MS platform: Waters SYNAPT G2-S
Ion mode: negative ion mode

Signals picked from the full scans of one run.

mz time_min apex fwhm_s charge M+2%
261.088 6.74 3.2e3 7 - -
228.088 6.74 3.1e3 8 - -
681.990 6.75 2.9e4 11 1 17
462.970 6.75 1.9e4 21 1 19
247.094 6.75 1.7e4 4 - -
119.051 6.75 1.3e4 8 - -
359.093 6.75 1.2e4 6 - -
517.049 6.75 1.0e4 4 - -
477.991 6.75 9.3e3 5 - -
650.254 6.75 9.3e3 5 - -
346.062 6.75 9.0e3 7 - -
916.986 6.75 8.1e3 10 - -
647.174 6.75 7.1e3 5 - -
123.044 6.75 7.1e3 6 - -
863.267 6.75 7.0e3 5 1 -
347.099 6.75 6.6e3 6 - -
697.964 6.75 6.5e3 11 1 27
351.114 6.75 6.4e3 9 - -
531.028 6.75 6.0e3 5 - -
337.062 6.75 5.9e3 7 - -
445.046 6.75 5.4e3 5 - -
337.151 6.75 4.3e3 7 - -
277.076 6.75 4.2e3 6 - -
461.042 6.75 4.1e3 7 - -
932.961 6.75 3.3e3 9 - -
315.019 6.78 2.9e4 7 1 -
592.115 6.78 2.8e4 5 1 -
496.002 6.78 2.7e4 7 1 28
341.090 6.78 2.5e4 6 - -
480.007 6.78 2.2e4 5 - -
277.040 6.78 2.0e4 6 1 -
179.035 6.78 1.9e4 5 - -
427.072 6.78 1.4e4 6 1 -
331.953 6.78 1.3e4 34 1 -
455.104 6.78 9.7e3 5 1 -
263.060 6.78 9.2e3 7 - -
610.139 6.78 8.3e3 5 - -
541.105 6.78 6.4e3 5 - -
567.148 6.78 6.4e3 6 - -
288.056 6.78 5.5e3 9 - -
477.073 6.78 5.4e3 5 - -
780.160 6.78 4.6e3 8 1 -
566.948 6.78 4.5e3 11 - -
827.110 6.78 4.4e3 5 - -
416.152 6.78 4.4e3 6 - -
367.109 6.78 4.3e3 8 - -
361.110 6.78 3.2e3 12 - -
339.077 6.78 3.1e3 17 - -
409.117 6.78 3.1e3 7 - -
626.145 6.78 3.0e3 5 - -
425.111 6.80 2.7e4 5 1 -
230.104 6.80 2.5e4 6 - -
260.151 6.80 2.2e4 5 1 -
297.066 6.80 2.0e4 4 - -
826.206 6.80 1.5e4 4 1 -
535.150 6.80 1.5e4 6 1 -
748.163 6.80 1.2e4 6 1 -
306.103 6.80 1.0e4 5 - -
260.061 6.80 1.0e4 5 - -
291.055 6.80 7.7e3 6 - -
613.193 6.80 5.3e3 4 - -
349.060 6.80 5.1e3 8 - -
401.153 6.80 4.8e3 7 - -
284.028 6.80 3.8e3 22 - -
287.071 6.80 3.5e3 4 - -
544.096 6.80 3.1e3 11 - -
255.136 6.82 8.5e3 4 - -
293.125 6.82 6.9e3 5 - -
214.109 6.82 6.8e3 5 - -
465.154 6.82 5.9e3 4 - -
300.020 6.82 5.2e3 4 - -
257.152 6.82 4.2e3 5 - -
660.051 6.82 4.1e3 4 - -
465.098 6.82 3.8e3 5 - -
290.017 6.82 3.0e3 6 - -
181.087 6.83 2.6e4 5 1 -
248.097 6.83 2.5e4 4 1 -
651.106 6.83 1.9e4 5 1 -
545.081 6.83 1.5e4 3 - -
615.107 6.83 1.3e4 9 1 -
731.034 6.83 1.1e4 4 - -
656.132 6.83 1.1e4 3 - -
443.116 6.83 8.5e3 4 - -
453.089 6.83 8.1e3 5 - -
913.160 6.83 7.2e3 3 - -
546.041 6.83 6.3e3 3 - -
248.990 6.83 6.1e3 6 - -
659.219 6.83 5.8e3 7 1 -
281.071 6.83 5.6e3 8 - -
1099.114 6.83 5.5e3 4 - -
141.001 6.83 5.3e3 4 - -
337.070 6.83 5.2e3 5 - -
886.101 6.83 5.2e3 4 - -
446.207 6.83 5.0e3 4 - -
678.110 6.83 4.8e3 4 1 -
966.026 6.83 3.5e3 4 - -
247.970 6.85 2.6e4 5 - -
267.055 6.85 2.5e4 4 1 -
230.998 6.85 2.1e4 5 - -
168.012 6.85 1.8e4 5 - -
414.143 6.85 1.8e4 4 1 -
394.078 6.85 1.7e4 5 - -
132.045 6.85 1.7e4 27 - -
151.040 6.85 1.7e4 5 - -
264.985 6.85 1.6e4 5 - -
304.052 6.85 1.2e4 6 1 -
211.025 6.85 9.7e3 6 - -
590.099 6.85 7.0e3 4 - -
224.057 6.85 5.5e3 4 - -
326.090 6.85 4.9e3 4 - -
796.291 6.85 4.2e3 4 - -
230.050 6.85 3.9e3 4 - -
408.045 6.85 3.8e3 6 - -
441.056 6.87 2.8e4 5 1 -
279.019 6.87 2.6e4 5 - -
393.083 6.87 2.0e4 4 - -
328.051 6.87 2.0e4 4 1 -
606.094 6.87 1.7e4 4 - -
338.093 6.87 1.5e4 4 - -
421.047 6.87 1.4e4 5 1 -
246.993 6.87 1.3e4 5 - -
438.143 6.87 1.2e4 4 - -
175.025 6.87 1.2e4 5 - -
411.095 6.87 9.9e3 5 - -
333.067 6.87 9.8e3 5 - -
121.029 6.87 9.2e3 6 - -
301.003 6.87 8.3e3 5 - -
348.080 6.87 7.9e3 5 - -
113.024 6.87 7.2e3 5 - -
331.051 6.87 5.2e3 5 - -
491.051 6.87 4.5e3 7 - -
288.092 6.87 4.2e3 10 - -
221.046 6.87 3.9e3 4 - -
661.100 6.87 3.4e3 6 - -
468.080 6.87 3.3e3 6 - -
597.109 6.87 3.2e3 4 - -
621.105 6.88 3.1e4 5 1 20
270.993 6.88 2.9e4 4 - -
164.048 6.88 2.9e4 4 - -
220.995 6.88 2.0e4 4 - -
435.063 6.88 2.0e4 4 - -
451.058 6.88 1.9e4 5 - -
388.022 6.88 1.8e4 6 1 16
423.063 6.88 1.7e4 5 - -
494.023 6.88 1.6e4 4 - -
408.093 6.88 1.5e4 4 1 -
559.060 6.88 1.3e4 4 - -
191.035 6.88 1.0e4 4 - -
543.089 6.88 9.4e3 6 - -
361.072 6.88 6.8e3 7 - -
266.107 6.88 6.2e3 4 - -
151.076 6.88 5.5e3 5 - -
391.120 6.88 4.9e3 5 - -
927.139 6.88 4.0e3 4 - -
301.040 6.88 3.7e3 15 - -
525.992 6.90 2.0e4 6 1 19
745.013 6.90 1.8e4 5 1 21
297.006 6.90 1.8e4 7 1 -
557.044 6.90 1.8e4 4 1 -
684.126 6.90 1.7e4 4 - -
290.035 6.90 1.1e4 6 - -
254.983 6.90 1.0e4 4 - -
159.066 6.90 6.3e3 5 - -
136.051 6.90 4.7e3 6 - -
760.986 6.90 4.7e3 5 - -
532.001 6.90 4.2e3 10 - -
312.980 6.90 4.1e3 7 - -
256.029 6.90 3.9e3 4 - -
980.008 6.90 3.8e3 4 - -
246.081 6.90 3.3e3 5 - -
615.144 6.92 2.9e4 5 - -
178.027 6.92 2.3e4 6 - -
616.147 6.92 2.2e4 5 1 15
508.003 6.92 2.1e4 6 1 -
808.034 6.92 1.9e4 5 1 -
428.089 6.92 1.8e4 4 - -
134.037 6.92 1.8e4 6 - -
589.014 6.92 1.7e4 4 1 -
394.975 6.92 7.6e3 11 - -
441.125 6.92 7.4e3 5 - -
133.029 6.92 6.3e3 5 - -
362.073 6.92 6.0e3 6 - -
569.009 6.92 5.5e3 4 - -
824.008 6.92 5.1e3 4 - -
507.168 6.92 4.7e3 4 - -
586.997 6.92 3.8e3 4 - -
469.093 6.92 3.7e3 5 - -
671.197 6.92 3.4e3 5 - -
196.008 6.92 3.1e3 4 - -
278.108 6.94 1.8e4 5 - -
541.013 6.94 1.7e4 4 - -
493.153 6.94 1.5e4 4 - -
778.023 6.94 1.1e4 4 - -
559.001 6.94 1.0e4 5 - -
668.112 6.94 9.5e3 4 - -
465.143 6.94 7.1e3 5 - -
274.131 6.94 6.8e3 5 - -
731.134 6.94 5.1e3 4 - -
811.035 6.94 3.4e3 4 - -
687.123 6.94 3.0e3 6 - -
